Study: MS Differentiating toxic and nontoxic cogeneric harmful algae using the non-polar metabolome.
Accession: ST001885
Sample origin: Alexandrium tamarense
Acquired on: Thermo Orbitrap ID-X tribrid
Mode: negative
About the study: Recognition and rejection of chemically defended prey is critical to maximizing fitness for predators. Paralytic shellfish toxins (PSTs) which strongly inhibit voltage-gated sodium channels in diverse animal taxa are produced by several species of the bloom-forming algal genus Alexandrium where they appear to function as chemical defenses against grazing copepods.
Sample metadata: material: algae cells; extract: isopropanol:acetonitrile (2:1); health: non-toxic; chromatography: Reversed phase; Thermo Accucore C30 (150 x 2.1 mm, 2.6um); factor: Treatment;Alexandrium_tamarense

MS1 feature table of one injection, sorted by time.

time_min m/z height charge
5.71 1464.042 4.5e5 1
5.71 1247.311 3.6e5 1
5.71 515.472 3.2e5 1
5.71 547.399 1.4e5 -
5.71 542.492 1.2e5 -
5.71 590.408 1.0e5 1
5.71 551.033 7.8e4 -
5.71 751.584 7.6e4 -
5.72 639.477 4.1e5 1
5.72 565.405 3.5e5 1
5.72 591.404 2.9e5 1
5.72 845.587 2.7e5 1
5.72 564.408 1.7e5 1
5.72 213.015 8.4e4 -
5.73 767.571 2.0e5 1
5.73 723.484 2.0e5 1
5.73 248.961 1.0e5 -
5.73 731.527 7.8e4 1
5.73 891.578 2.9e5 1
5.73 159.975 1.4e5 -
5.73 696.539 9.9e4 -
5.73 851.514 8.7e4 -
5.74 1891.232 1.3e5 1
5.74 1716.143 8.7e4 1
5.74 799.515 8.6e4 -
5.74 618.523 8.5e4 -
5.74 1910.108 8.2e4 -
5.75 1000.529 3.8e5 1
5.75 1832.050 3.7e5 1
5.75 848.348 2.4e5 1
5.75 1080.557 1.7e5 1
5.75 961.496 1.3e5 1
5.75 1066.542 1.2e5 -
5.75 781.543 1.1e5 -
5.75 1134.534 1.1e5 -
5.75 1084.537 1.1e5 -
5.75 565.011 8.1e4 -
5.76 1095.523 2.6e5 1
5.76 1232.721 1.2e5 -
5.76 974.818 9.2e4 -
5.76 993.391 7.8e4 -
5.77 628.552 3.4e5 1
5.77 1057.504 1.4e5 -
5.77 1113.498 1.0e5 -
5.77 691.501 9.6e4 -
5.77 1027.530 9.4e4 -
5.77 1148.549 8.8e4 -
5.77 992.375 8.4e4 -
5.77 1211.559 8.3e4 -
5.77 1911.111 7.6e4 -
5.78 173.435 2.1e5 -
5.78 1896.084 1.7e5 1
5.78 1133.531 1.5e5 -
5.78 200.859 1.5e5 -
5.78 1990.070 1.1e5 1
5.78 1083.465 1.1e5 1
5.78 1165.537 9.9e4 1
5.79 1054.537 4.1e5 -
5.79 1119.515 3.7e5 1
5.79 742.530 1.4e5 1
5.79 1038.546 1.3e5 -
5.79 1132.472 1.1e5 1
5.79 1320.920 7.6e4 -
5.80 1115.540 1.7e5 1
5.80 1083.534 1.2e5 -
5.80 1071.519 9.0e4 -
5.80 1237.641 8.6e4 1
5.81 1231.718 1.1e5 -
5.81 1058.507 9.6e4 -
5.81 778.561 8.0e4 -
5.82 1054.529 4.9e5 1
5.82 1187.503 1.1e5 1
5.82 1039.550 1.0e5 -
5.82 1147.546 9.6e4 -
5.82 1179.552 9.2e4 1
5.83 988.710 1.9e5 1
5.83 1906.051 1.0e5 1
5.83 1504.079 9.5e4 -
5.83 1041.499 8.6e4 1
5.84 627.531 1.6e5 1
5.84 795.490 1.1e5 -
5.84 1027.602 8.0e4 1
5.85 600.512 4.8e5 1
5.85 220.984 7.6e4 -
5.85 748.503 2.1e5 -
5.85 775.621 1.4e5 1
5.85 872.564 1.0e5 1
5.85 581.022 8.1e4 -
5.85 218.989 7.9e4 -
5.86 921.503 3.3e5 1
5.86 551.517 1.0e5 1
5.86 608.526 1.0e5 -
5.86 467.014 1.0e5 -
5.86 729.510 8.7e4 -
5.86 465.018 8.4e4 -
5.86 312.992 8.2e4 -
5.86 401.005 7.8e4 -
5.87 1009.555 7.9e4 -
5.88 1258.005 2.4e5 1
5.88 1662.872 2.1e5 1
